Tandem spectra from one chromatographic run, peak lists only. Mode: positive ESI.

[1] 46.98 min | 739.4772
[184.073 (100) 155.010 (21) 185.077 (13) 211.036 (12) 95.085 (4) 265.252 (4) 109.101 (3) 401.245 (3) 121.101 (3) 98.984 (3) 247.243 (2) 135.117 (2) 375.259 (2) 384.421 (2) 129.054 (2) 149.131 (2) 93.069 (2) 286.895 (2) 97.100 (2) 229.144 (1) 118.913 (1) 569.383 (1) 280.908 (1) 440.862 (1) 266.869 (1) 98.015 (1) 136.845 (1) 387.241 (1) 564.167 (1) 94.019 (1) 211.768 (1)]

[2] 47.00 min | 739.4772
[721.530 (100) 184.077 (59) 603.664 (47) 683.339 (44) 680.529 (37) 265.228 (30) 722.519 (28) 707.603 (24) 475.286 (22) 376.355 (21) 211.011 (14) 681.615 (13) 665.701 (13) 679.518 (13) 663.517 (11) 375.273 (11) 615.602 (10) 185.066 (9) 598.504 (9) 662.518 (9) 393.286 (9) 364.408 (8) 503.330 (8) 477.413 (8) 436.374 (8) 321.185 (7) 655.883 (7) 155.006 (6) 704.589 (6) 281.076 (6) 338.793 (6) 703.525 (6) 719.011 (6) 666.505 (6) 676.675 (5) 652.606 (5)]

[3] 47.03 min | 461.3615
[141.072 (100) 289.061 (90) 321.144 (86) 307.144 (84) 303.064 (75) 85.090 (62) 99.081 (59) 155.100 (55) 148.996 (18) 83.056 (16) 443.415 (13) 167.053 (10) 209.041 (9) 190.994 (8) 120.935 (6) 405.329 (4) 113.095 (4) 442.393 (3) 319.869 (2) 335.341 (2) 289.776 (2) 444.439 (2) 403.194 (1) 177.118 (1) 219.191 (1) 425.423 (1)]

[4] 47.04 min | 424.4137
[407.387 (100) 406.444 (94) 369.224 (20) 365.420 (14) 396.430 (12) 366.405 (12) 368.290 (11) 379.429 (9) 382.385 (8) 312.373 (7) 364.347 (7) 388.454 (6) 125.167 (5) 351.421 (4) 102.138 (4) 367.439 (3) 392.403 (3) 337.381 (3) 282.287 (3) 389.371 (3) 95.039 (2) 123.121 (2) 113.104 (2) 397.353 (2) 350.386 (2) 348.340 (2) 157.114 (2) 279.265 (2) 383.320 (2) 155.168 (2) 239.180 (2) 354.375 (2) 296.336 (2) 390.397 (2)]

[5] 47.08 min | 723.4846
[540.475 (100) 184.073 (76) 146.982 (35) 185.077 (11) 340.322 (11) 500.478 (7) 309.278 (7) 664.465 (6) 186.077 (5) 95.085 (5) 674.669 (4) 315.677 (4) 119.921 (4) 125.000 (4) 183.153 (4) 590.505 (3) 160.989 (3) 575.146 (3) 412.216 (3) 213.103 (3) 363.251 (3) 580.144 (3) 195.212 (3) 257.930 (3)]

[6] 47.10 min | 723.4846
[664.572 (100) 705.611 (16) 706.632 (10) 663.865 (8) 184.112 (6) 362.339 (6) 540.597 (5) 665.600 (5) 364.284 (4) 363.269 (3) 647.542 (3) 704.743 (3) 365.221 (2) 688.479 (2) 649.374 (2) 703.558 (2) 625.662 (2) 667.578 (2) 309.373 (1) 185.131 (1) 384.436 (1) 687.397 (1) 522.484 (1) 538.616 (1) 690.629 (1) 677.454 (1) 593.440 (1) 689.713 (1) 693.737 (1) 597.618 (1) 621.473 (1) 623.608 (1)]

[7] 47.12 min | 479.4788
[461.495 (100) 462.431 (58) 151.129 (46) 479.476 (40) 193.206 (40) 443.523 (35) 123.121 (34) 109.113 (32) 125.138 (30) 140.129 (29) 165.177 (27) 111.138 (25) 137.132 (23) 179.212 (20) 433.456 (17) 423.279 (16) 139.131 (15) 153.177 (14) 207.184 (12) 460.499 (12) 191.148 (11) 435.444 (9) 233.228 (8) 221.237 (8) 319.377 (7) 249.262 (7) 291.297 (7) 419.429 (7) 405.443 (6) 127.131 (5) 317.346 (5) 275.327 (5) 351.398 (5) 434.435 (5) 293.194 (4) 149.168 (4)]

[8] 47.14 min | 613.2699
[596.074 (100) 239.217 (36) 339.969 (17) 596.685 (3) 594.325 (2)]

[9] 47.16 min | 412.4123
[377.374 (100) 394.456 (81) 395.406 (59) 338.409 (18) 167.184 (16) 123.108 (11) 359.424 (11) 366.440 (8) 352.405 (5) 382.442 (5) 146.179 (3) 367.419 (3) 342.395 (3) 233.219 (2) 378.127 (2) 351.333 (2) 396.114 (2) 383.459 (2) 301.241 (2) 311.378 (2) 125.141 (1) 137.144 (1) 375.822 (1) 286.350 (1)]

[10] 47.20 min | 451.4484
[433.426 (100) 415.421 (18) 151.145 (18) 123.097 (14) 193.198 (13) 109.072 (12) 165.124 (10) 125.111 (9) 99.103 (8) 434.352 (8) 137.108 (7) 407.470 (5) 309.357 (5) 249.253 (5) 395.210 (5) 391.385 (5) 153.163 (5) 139.121 (4) 191.147 (4) 291.277 (4) 155.143 (4) 95.099 (4) 167.114 (4) 221.233 (4) 140.105 (3) 393.465 (3) 349.239 (3) 377.389 (3) 323.356 (3) 267.326 (3) 335.417 (3) 295.315 (3) 127.171 (3) 163.171 (3) 275.243 (3) 235.193 (3)]

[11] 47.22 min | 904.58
[551.294 (100) 886.841 (56) 887.719 (47) 286.901 (19) 845.678 (17) 844.826 (17) 644.784 (15) 846.609 (12) 765.626 (12) 495.296 (11) 817.718 (11) 627.640 (10) 830.557 (9) 843.365 (9) 869.846 (8) 898.501 (7) 876.695 (7) 615.615 (7) 896.053 (7) 741.933 (6) 471.360 (6) 861.143 (6) 878.651 (6) 678.693 (6) 860.347 (6) 546.580 (5) 881.671 (5) 719.903 (5) 255.251 (5) 484.786 (5) 368.301 (5) 564.282 (5) 868.838 (5) 778.788 (5) 872.946 (5) 651.728 (5)]

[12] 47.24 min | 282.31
[265.254 (100) 247.229 (57) 264.235 (21) 208.132 (10) 151.120 (6) 198.177 (5) 236.259 (5) 207.086 (5) 226.918 (4) 212.208 (4) 137.101 (4) 111.137 (4) 226.241 (4) 224.203 (3) 246.254 (3) 195.202 (3) 222.090 (2) 205.038 (2) 166.134 (2) 206.081 (2) 240.133 (2) 209.190 (2) 138.877 (2) 252.254 (1) 237.207 (1) 225.126 (1) 174.035 (1) 247.902 (1) 199.123 (1) 141.161 (1)]

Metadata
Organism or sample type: Homo sapiens
Acquired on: LTQ Orbitrap Velos
Run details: method: lipidomics, positive mode, HSS T3 column, LTQ Orbitrap Velos; material: primary human microvascular endothelial cells; treatment: icMERS-CoV infection; time: 48 h; extract: MPLEx chloroform phase (lipids)
Title: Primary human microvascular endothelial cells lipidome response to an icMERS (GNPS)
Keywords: omics, lipidomics, MERS-CoV
Accession: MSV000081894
